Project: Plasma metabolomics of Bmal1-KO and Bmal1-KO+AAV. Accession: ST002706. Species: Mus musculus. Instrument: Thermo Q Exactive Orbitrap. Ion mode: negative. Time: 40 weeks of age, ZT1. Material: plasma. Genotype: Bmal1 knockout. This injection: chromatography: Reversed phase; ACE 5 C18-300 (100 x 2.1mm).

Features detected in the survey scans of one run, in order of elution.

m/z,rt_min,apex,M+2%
702.506,0.74,2.2e5,-
105.957,0.74,2.0e5,-
330.835,0.74,1.6e5,-
566.619,0.74,1.5e5,-
654.576,0.74,2.3e5,-
156.028,0.74,6.7e5,-
878.289,0.74,2.2e5,-
141.019,0.74,1.6e5,-
104.035,0.74,8.8e5,-
85.029,0.74,7.8e5,-
125.024,0.74,6.1e5,-
860.314,0.74,5.2e5,-
186.038,0.74,3.7e5,-
99.008,0.74,3.5e5,-
670.465,0.74,2.6e5,-
856.320,0.74,2.2e5,-
334.125,0.75,6.2e5,-
131.046,0.75,5.7e5,-
79.956,0.75,5.2e5,-
550.554,0.75,5.1e5,-
844.344,0.75,4.7e5,-
456.653,0.75,4.2e5,-
176.010,0.75,3.9e5,-
726.425,0.75,3.4e5,-
554.548,0.75,3.4e5,-
666.470,0.75,3.1e5,-
668.466,0.75,2.9e5,-
173.104,0.75,2.9e5,-
728.423,0.75,2.6e5,-
744.397,0.75,2.5e5,-
534.580,0.75,8.7e5,-
420.660,0.75,7.9e5,-
462.645,0.75,7.7e5,-
518.605,0.75,7.5e5,-
362.702,0.75,7.2e5,-
384.717,0.75,7.1e5,-
536.577,0.75,6.8e5,-
532.582,0.75,6.5e5,-
552.550,0.75,6.4e5,-
376.678,0.75,6.3e5,-
414.669,0.75,6.0e5,-
434.636,0.75,5.9e5,-
398.695,0.75,5.8e5,-
516.607,0.75,5.7e5,-
214.020,0.75,5.6e5,-
127.051,0.75,5.6e5,-
444.674,0.75,5.4e5,-
489.729,0.75,5.2e5,-
480.616,0.75,5.1e5,-
136.877,0.75,5.0e5,-
436.634,0.75,4.5e5,-
538.573,0.75,4.1e5,-
828.365,0.75,3.9e5,-
449.743,0.75,3.8e5,-
406.683,0.75,3.6e5,-
522.600,0.75,3.6e5,-
724.429,0.75,3.5e5,-
382.720,0.75,3.5e5,-
422.657,0.75,3.2e5,-
742.402,0.75,3.1e5,-
504.629,0.75,2.7e5,-
740.402,0.75,2.7e5,-
565.659,0.75,2.6e5,-
189.004,0.75,2.5e5,-
475.755,0.75,2.4e5,-
607.644,0.75,2.3e5,-
404.685,0.75,8.3e5,-
478.619,0.75,7.9e5,-
272.991,0.75,7.5e5,-
386.714,0.75,7.0e5,-
330.754,0.75,6.8e5,-
138.875,0.75,6.5e5,-
520.602,0.75,5.3e5,-
447.746,0.75,5.2e5,-
387.789,0.75,4.6e5,-
274.988,0.75,3.8e5,-
216.694,0.75,3.7e5,-
348.724,0.75,2.6e5,-
503.706,0.75,2.5e5,-
431.771,0.76,8.1e5,-
356.710,0.76,8.0e5,-
317.851,0.76,5.5e5,-
491.726,0.76,5.0e5,-
331.828,0.76,4.5e5,-
388.711,0.76,3.9e5,-
378.893,0.76,3.4e5,-
445.747,0.76,3.2e5,-
547.689,0.76,3.2e5,-
505.703,0.76,3.1e5,-
261.983,0.76,3.1e5,-
361.832,0.76,3.1e5,-
332.947,0.76,2.9e5,-
512.781,0.76,2.7e5,-
435.766,0.76,1.8e5,-
140.872,0.76,1.5e5,-
375.810,0.76,8.4e5,-
359.836,0.76,8.1e5,-
415.797,0.76,6.1e5,-
231.027,0.76,5.6e5,-
417.795,0.76,5.5e5,-
429.774,0.76,5.1e5,-
181.038,0.76,4.6e5,-
507.700,0.76,4.2e5,-
362.898,0.76,3.4e5,-
413.800,0.76,2.8e5,-
111.008,0.76,1.9e5,-
487.733,0.76,1.6e5,-
563.662,0.76,1.3e5,-
389.787,0.76,8.6e5,-
255.898,0.76,8.5e5,-
318.938,0.76,7.8e5,-
334.912,0.76,6.4e5,-
301.877,0.76,6.2e5,-
269.929,0.76,6.0e5,-
433.768,0.76,5.7e5,-
229.012,0.76,5.4e5,-
281.003,0.76,5.3e5,-
285.903,0.76,5.1e5,-
391.784,0.76,4.4e5,-
211.002,0.76,3.8e5,-
126.011,0.76,3.8e5,-
329.832,0.76,3.7e5,-
218.993,0.76,3.5e5,-
219.044,0.76,2.8e5,-
510.785,0.76,2.0e5,-
257.895,0.77,8.0e5,-
348.920,0.77,7.4e5,-
346.923,0.77,6.3e5,-
288.966,0.77,5.8e5,-
157.008,0.77,5.1e5,-
243.918,0.77,4.5e5,-
173.009,0.77,3.9e5,-
326.127,0.77,2.1e5,-
419.792,0.77,2.0e5,-
71.013,0.77,8.6e5,-
336.909,0.77,5.1e5,-
214.760,0.77,5.1e5,-
290.963,0.77,4.5e5,-
172.852,0.77,4.2e5,-
394.866,0.77,4.0e5,-
213.967,0.77,3.9e5,-
343.862,0.77,3.7e5,-
205.963,0.77,3.6e5,-
133.014,0.77,3.5e5,-
350.918,0.77,2.0e5,-
105.019,0.77,1.9e5,-
214.764,0.77,8.0e5,-
320.935,0.77,7.1e5,-
186.829,0.77,6.6e5,-
227.944,0.77,6.6e5,-
271.926,0.77,4.6e5,-
276.953,0.77,4.5e5,-
345.859,0.77,4.1e5,-
259.039,0.77,4.0e5,-
243.025,0.77,3.6e5,-
183.007,0.77,3.2e5,-
364.894,0.77,2.7e5,-
376.895,0.77,2.0e5,-
327.887,0.77,1.9e5,-
199.019,0.78,9.0e5,-
215.302,0.78,7.9e5,-
214.770,0.78,6.1e5,-
191.986,0.78,6.0e5,-
103.003,0.78,4.9e5,-
249.019,0.78,4.5e5,-
277.033,0.78,4.5e5,-
286.060,0.78,4.2e5,-
115.004,0.78,3.9e5,-
141.019,0.78,1.8e5,-
221.029,0.78,8.2e5,-
215.297,0.78,7.1e5,-
88.040,0.78,4.7e5,-
96.969,0.78,3.8e5,-
217.300,0.78,1.9e5,-
166.043,0.78,1.5e5,-
209.030,0.78,4.9e5,-
210.954,0.78,4.4e5,-
452.826,0.78,3.4e5,-
425.065,0.78,3.0e5,-
128.035,0.78,1.6e5,-
245.042,0.79,7.9e5,-
547.167,0.79,3.0e5,-
287.900,0.79,2.9e5,-
403.082,0.79,1.7e5,-
182.950,0.79,5.9e5,-
154.928,0.79,5.0e5,-
407.989,0.79,5.3e5,-
240.033,0.79,3.5e5,-
594.536,0.79,3.3e5,-
224.049,0.79,3.2e5,-
592.538,0.80,3.0e5,-
541.877,0.80,2.9e5,-
518.607,0.80,2.8e5,-
411.983,0.80,1.1e5,-
199.969,0.80,7.3e5,-
187.038,0.80,5.3e5,-
467.945,0.80,4.8e5,-
483.919,0.80,3.1e5,-
366.004,0.80,3.0e5,-
358.937,0.80,2.4e5,-
